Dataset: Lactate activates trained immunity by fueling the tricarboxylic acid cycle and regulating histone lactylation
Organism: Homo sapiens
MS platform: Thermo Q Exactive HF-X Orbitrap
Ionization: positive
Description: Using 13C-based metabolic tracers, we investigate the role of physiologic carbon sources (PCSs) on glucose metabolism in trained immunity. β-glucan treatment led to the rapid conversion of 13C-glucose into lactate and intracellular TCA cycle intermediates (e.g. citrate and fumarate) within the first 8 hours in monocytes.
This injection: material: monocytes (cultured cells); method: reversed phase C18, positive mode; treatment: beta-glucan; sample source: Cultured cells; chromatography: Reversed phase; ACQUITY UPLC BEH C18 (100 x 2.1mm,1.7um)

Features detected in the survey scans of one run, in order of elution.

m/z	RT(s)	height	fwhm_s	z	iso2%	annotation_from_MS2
666.8231	35	1.1e6	3	-	-
734.8101	35	9.9e5	3	-	-
718.8360	35	3.9e5	3	-	-
646.9221	35	3.6e5	3	-	-
714.9090	35	3.4e5	3	-	-
662.8961	35	2.4e5	3	-	-
651.1152	43	3.4e5	4	-	-
724.0985	43	2.1e5	4	-	-
738.1741	43	2.0e5	4	-	-
697.0994	59	2.1e6	3	1	6	C20H27N8O16P2+
664.1705	197	6.5e5	5	1	7
798.3843	223	2.1e5	5	3	-
740.3635	227	2.4e5	6	3	-
886.7331	229	2.4e5	4	3	-
688.3294	239	3.2e5	4	3	-
786.1632	289	3.5e5	28	1	-
684.0195	354	8.3e5	6	3	-
733.0315	354	2.3e5	6	3	-
727.7003	362	2.9e6	6	3	-
651.3313	363	2.2e5	10	1	-
650.9971	364	2.1e5	10	-	-
782.0540	369	4.3e5	6	3	-
749.3377	371	2.3e5	3	1	7
641.6584	388	2.0e5	4	3	-
713.9003	410	5.2e5	4	2	-
770.4420	442	4.6e5	4	2	-
826.9848	454	2.8e5	4	2	-
1040.5325	469	5.1e5	4	3	-
851.3968	477	3.7e5	3	1	17
822.4614	478	7.2e5	10	2	-
822.7117	478	6.8e5	9	1	-
822.2110	478	4.1e5	9	1	-
850.9823	485	2.5e5	11	-	-
850.7317	485	2.8e5	11	2	-
657.4587	493	3.1e5	3	1	9
916.0029	504	2.0e5	6	2	-
916.2533	504	2.2e5	7	1	-
952.7673	533	3.2e5	10	1	-
952.5171	533	2.7e5	10	2	-
664.4633	542	1.9e5	4	1	8
